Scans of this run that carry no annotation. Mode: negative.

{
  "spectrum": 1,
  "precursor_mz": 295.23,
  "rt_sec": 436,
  "mz": [294.18, 295.18, 295.23],
  "int": [18.9, 8.0, 100.0]
}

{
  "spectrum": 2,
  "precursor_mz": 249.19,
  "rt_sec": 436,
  "mz": [249.19],
  "int": [100.0]
}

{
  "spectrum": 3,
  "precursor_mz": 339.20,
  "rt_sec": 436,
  "mz": [295.17, 339.20],
  "int": [22.3, 100.0]
}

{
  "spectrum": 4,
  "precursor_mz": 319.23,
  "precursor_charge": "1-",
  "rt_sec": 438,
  "mz": [319.23, 319.26],
  "int": [100.0, 2.6]
}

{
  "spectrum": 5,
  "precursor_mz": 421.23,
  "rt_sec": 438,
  "mz": [379.78, 421.23],
  "int": [56.1, 100.0]
}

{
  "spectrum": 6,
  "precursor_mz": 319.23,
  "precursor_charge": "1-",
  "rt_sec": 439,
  "mz": [271.16, 319.23],
  "int": [2.5, 100.0]
}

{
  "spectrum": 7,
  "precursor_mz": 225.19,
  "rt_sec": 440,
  "mz": [225.19],
  "int": [100.0]
}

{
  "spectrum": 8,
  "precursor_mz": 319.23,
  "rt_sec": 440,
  "mz": [319.21, 319.23, 319.26],
  "int": [7.4, 100.0, 3.2]
}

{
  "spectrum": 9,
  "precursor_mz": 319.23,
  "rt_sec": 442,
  "mz": [262.28, 319.23],
  "int": [3.0, 100.0]
}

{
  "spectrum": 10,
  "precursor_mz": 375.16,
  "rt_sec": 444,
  "mz": [347.16, 349.16, 375.16],
  "int": [100.0, 49.1, 86.4]
}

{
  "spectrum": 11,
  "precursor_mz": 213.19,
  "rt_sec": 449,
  "mz": [213.18],
  "int": [100.0]
}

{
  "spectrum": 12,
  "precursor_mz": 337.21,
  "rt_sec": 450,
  "mz": [337.21],
  "int": [100.0]
}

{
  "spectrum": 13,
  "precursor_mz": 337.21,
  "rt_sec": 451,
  "mz": [337.21],
  "int": [100.0]
}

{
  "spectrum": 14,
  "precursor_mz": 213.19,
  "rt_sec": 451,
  "mz": [213.19],
  "int": [100.0]
}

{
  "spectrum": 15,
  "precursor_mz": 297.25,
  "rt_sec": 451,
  "mz": [297.19, 297.24],
  "int": [10.3, 100.0]
}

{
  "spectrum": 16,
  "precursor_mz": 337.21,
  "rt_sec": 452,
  "mz": [209.16, 337.21],
  "int": [12.1, 100.0]
}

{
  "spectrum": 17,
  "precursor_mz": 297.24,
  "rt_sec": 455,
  "mz": [221.06, 297.24],
  "int": [7.3, 100.0]
}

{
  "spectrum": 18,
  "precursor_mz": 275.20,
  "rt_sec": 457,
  "mz": [275.20],
  "int": [100.0]
}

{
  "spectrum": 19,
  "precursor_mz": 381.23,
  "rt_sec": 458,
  "mz": [183.10, 319.23, 365.17, 381.23],
  "int": [11.2, 11.4, 11.0, 100.0]
}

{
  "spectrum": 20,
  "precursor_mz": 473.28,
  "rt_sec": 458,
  "mz": [183.06, 473.28, 473.39],
  "int": [11.4, 100.0, 18.7]
}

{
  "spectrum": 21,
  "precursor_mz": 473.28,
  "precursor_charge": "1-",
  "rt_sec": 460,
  "mz": [126.91, 274.19, 473.28],
  "int": [9.2, 5.3, 100.0]
}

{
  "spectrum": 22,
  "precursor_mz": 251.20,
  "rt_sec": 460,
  "mz": [176.07, 251.19, 251.20],
  "int": [17.0, 27.1, 100.0]
}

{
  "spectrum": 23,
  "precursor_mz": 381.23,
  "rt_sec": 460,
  "mz": [298.24, 319.22, 381.23],
  "int": [12.0, 10.1, 100.0]
}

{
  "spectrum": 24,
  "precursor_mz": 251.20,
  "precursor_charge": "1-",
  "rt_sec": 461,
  "mz": [162.96, 251.20],
  "int": [16.4, 100.0]
}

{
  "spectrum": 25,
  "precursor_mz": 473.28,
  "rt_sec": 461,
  "mz": [473.28, 473.39],
  "int": [100.0, 19.4]
}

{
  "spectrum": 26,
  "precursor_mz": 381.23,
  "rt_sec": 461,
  "mz": [319.23, 320.23, 356.99, 365.17, 381.23],
  "int": [27.8, 16.7, 17.8, 25.6, 100.0]
}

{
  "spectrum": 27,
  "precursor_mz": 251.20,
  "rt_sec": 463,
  "mz": [126.90, 251.20],
  "int": [50.0, 100.0]
}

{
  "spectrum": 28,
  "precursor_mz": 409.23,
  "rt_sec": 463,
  "mz": [152.99, 255.23, 256.23, 389.26, 390.26, 409.23],
  "int": [56.4, 100.0, 25.9, 16.5, 35.8, 62.9]
}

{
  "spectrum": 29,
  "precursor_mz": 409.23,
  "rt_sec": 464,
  "mz": [152.99, 255.23, 256.24, 389.25, 390.26, 391.25, 409.22],
  "int": [12.9, 100.0, 20.8, 13.9, 27.6, 8.7, 25.8]
}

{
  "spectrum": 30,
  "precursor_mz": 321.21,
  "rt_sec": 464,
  "mz": [320.23, 321.21, 321.25],
  "int": [18.2, 100.0, 18.2]
}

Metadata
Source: Asparagopsis taxiformis
Acquired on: Bruker timsTOF
Preparation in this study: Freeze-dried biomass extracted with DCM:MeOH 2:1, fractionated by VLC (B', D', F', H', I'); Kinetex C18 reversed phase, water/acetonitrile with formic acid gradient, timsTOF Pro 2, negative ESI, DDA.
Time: Winter
Sampling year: 2021
Material: gametophyte thalli
Sample: temp: 20
Dataset: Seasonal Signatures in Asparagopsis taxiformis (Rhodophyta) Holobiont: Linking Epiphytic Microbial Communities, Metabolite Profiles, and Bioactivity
